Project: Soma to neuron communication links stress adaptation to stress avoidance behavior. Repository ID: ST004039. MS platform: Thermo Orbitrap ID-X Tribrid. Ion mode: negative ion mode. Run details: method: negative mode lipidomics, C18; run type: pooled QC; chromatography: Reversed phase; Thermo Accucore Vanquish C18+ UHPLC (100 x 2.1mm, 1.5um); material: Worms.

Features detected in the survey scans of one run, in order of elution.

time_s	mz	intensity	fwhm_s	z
350	591.536	3.2e5	6	-
350	758.498	1.8e5	8	1
350	459.270	1.5e5	8	-
350	579.536	1.5e5	6	1
350	475.346	1.4e5	6	-
350	510.171	7.5e4	21	-
350	479.250	5.7e4	21	-
350	866.555	5.4e4	14	-
350	524.244	5.3e4	6	-
350	499.255	5.2e4	20	-
350	411.202	4.7e4	20	-
352	295.273	1.6e5	8	-
352	541.447	1.3e5	8	-
352	882.527	1.2e5	8	1
352	886.579	6.9e4	12	-
352	427.197	6.6e4	70	-
352	810.492	5.9e4	14	-
352	563.271	5.4e4	123	-
352	561.328	5.2e4	47	-
352	605.318	5.1e4	11	-
352	559.312	4.9e4	36	-
352	511.167	4.9e4	15	-
352	254.221	4.8e4	71	-
352	589.287	4.3e4	18	-
353	388.205	5.0e4	72	-
353	848.565	4.7e4	21	-
353	570.193	4.3e4	9	-
355	283.256	1.3e5	24	-
355	789.470	8.9e4	11	-
355	862.579	6.6e4	17	-
355	459.326	6.4e4	6	-
358	874.580	3.7e5	9	1
358	920.565	5.5e4	8	-
359	748.518	2.3e5	8	1
359	952.531	8.1e4	6	-
359	835.451	7.5e4	6	-
359	429.395	7.1e4	6	-
359	401.254	6.2e4	58	-
359	491.286	5.5e4	76	-
359	474.286	4.7e4	14	-
361	924.559	5.5e4	6	-
361	402.221	4.4e4	33	-
362	479.224	2.8e5	9	1
362	443.263	2.2e5	8	-
362	475.291	7.0e4	38	-
362	403.270	6.3e4	26	-
362	489.252	6.1e4	9	-
362	858.584	6.1e4	11	-
362	487.291	6.0e4	14	-
362	886.580	5.8e4	15	-
362	299.223	5.7e4	17	-
362	344.179	5.4e4	11	-
362	575.270	5.1e4	9	-
362	503.268	4.8e4	8	-
362	416.237	4.7e4	35	-
364	525.250	4.0e5	9	1
364	506.243	2.9e5	8	1
364	359.152	2.4e5	9	-
364	727.518	2.1e5	11	1
364	887.501	2.1e5	8	1
364	565.285	1.5e5	9	-
364	589.305	1.1e5	9	-
364	603.321	8.2e4	6	-
364	321.192	6.4e4	40	-
364	531.244	5.6e4	18	-
364	1022.533	5.6e4	8	-
364	290.132	5.6e4	18	-
364	383.316	4.9e4	56	-
365	940.530	2.6e5	11	1
365	427.215	2.5e5	11	1
365	443.231	1.2e5	11	-
365	557.240	1.1e5	8	-
365	861.503	9.4e4	8	-
365	533.260	9.2e4	24	-
365	589.322	6.3e4	9	-
365	411.348	6.1e4	78	-
365	591.302	4.8e4	50	-
365	448.227	4.4e4	38	-
365	834.484	4.3e4	11	-
367	782.497	1.5e5	9	1
367	495.441	8.4e4	44	-
367	539.468	6.6e4	27	-
367	455.228	6.0e4	40	-
367	778.501	6.0e4	14	-
367	389.290	5.5e4	70	-
367	485.239	4.8e4	73	-
368	465.431	2.0e5	47	1
368	882.549	1.7e5	8	1
368	815.486	1.1e5	11	1
368	503.213	8.3e4	21	-
368	441.213	5.7e4	73	-
370	764.486	7.0e4	8	-
371	808.512	2.7e5	14	1
371	746.497	1.5e5	14	1
371	454.353	1.4e5	6	-
371	856.570	1.1e5	15	1
371	491.213	6.3e4	24	-
371	370.304	5.3e4	43	-
373	427.342	2.4e5	11	-
373	313.129	1.9e5	953	-
373	459.223	1.4e5	332	-
373	428.346	1.1e5	5	-
373	880.570	1.1e5	11	-
373	773.439	9.6e4	12	-
373	369.155	9.4e4	40	-
373	897.568	7.6e4	8	-
373	467.374	7.3e4	17	-
373	876.595	7.0e4	18	-
373	523.275	6.5e4	12	-
374	284.256	1.8e5	5	-
374	283.284	1.4e5	8	-
374	449.239	1.3e5	8	-
374	441.252	1.1e5	9	-
374	281.139	9.8e4	32	-
374	515.286	9.4e4	14	-
374	273.171	8.6e4	26	-
374	258.106	8.2e4	11	-
374	367.249	6.9e4	21	-
374	462.242	6.8e4	23	-
374	387.275	6.6e4	15	-
374	305.124	6.3e4	29	-
374	416.022	6.3e4	26	-
374	1082.778	6.1e4	15	-
374	357.119	6.0e4	24	-
374	393.177	5.4e4	23	-
374	494.224	4.9e4	14	-
376	772.512	3.5e5	9	1
376	580.339	3.1e5	6	1
376	512.244	2.3e5	8	1
376	419.192	1.8e5	12	-
376	461.144	1.8e5	6	-
376	379.252	1.7e5	9	-
376	671.521	1.7e5	8	-
376	341.160	1.6e5	14	-
376	373.150	1.4e5	15	-
376	460.224	1.4e5	9	-
376	341.123	1.2e5	11	-
376	261.134	1.2e5	17	-
376	329.197	1.0e5	9	-
376	368.242	1.0e5	9	-
376	381.241	1.0e5	8	-
376	301.093	8.7e4	11	-
376	415.306	7.9e4	26	-
376	455.301	7.5e4	14	-
376	455.265	7.3e4	29	-
376	591.338	7.1e4	34	-
376	397.259	6.8e4	30	-
376	485.275	6.8e4	23	-
376	345.118	6.4e4	17	-
376	359.244	5.8e4	44	-
376	756.518	5.8e4	9	-
376	551.307	5.8e4	27	-
376	376.169	5.5e4	46	-
376	371.134	5.2e4	85	-
377	625.577	3.2e5	8	-
377	463.346	2.4e5	12	-
377	626.581	2.2e5	6	-
377	275.113	1.9e5	647	-
377	303.108	1.4e5	15	-
377	389.218	1.3e5	14	-
377	419.265	1.2e5	9	-
377	355.176	1.1e5	484	-
377	427.233	1.0e5	11	-
377	355.139	9.2e4	34	-
377	289.093	8.9e4	11	-
377	343.249	8.8e4	15	-
377	507.280	7.9e4	15	-
377	452.177	7.5e4	11	-
377	409.332	7.0e4	14	-
377	358.195	6.7e4	49	-
377	543.281	6.5e4	11	-
377	527.395	6.4e4	17	-
377	429.286	6.1e4	17	-
377	866.554	5.6e4	14	-
377	437.239	5.3e4	198	-
377	589.286	5.1e4	58	-
379	910.580	2.3e5	6	1
379	770.497	5.4e4	11	-
380	877.600	5.1e4	8	-
380	334.159	5.0e4	78	-
382	411.348	3.9e5	6	1
382	729.449	2.0e5	14	1
382	875.584	8.4e4	8	-
382	862.580	5.5e4	12	-
382	764.486	4.3e4	6	-
384	796.513	2.3e5	14	1
384	369.337	2.2e5	15	1
384	815.486	1.3e5	6	-
384	762.534	1.2e5	8	-
384	758.497	5.7e4	8	-
384	346.158	4.4e4	11	-
385	337.236	5.2e4	11	-
385	254.220	4.3e4	38	-
387	799.454	1.4e5	6	-
387	916.531	8.4e4	9	-
387	900.596	6.8e4	6	-
387	886.580	5.4e4	8	-
388	756.460	2.8e5	6	1
390	536.372	3.0e5	6	1
390	491.371	8.5e4	6	-
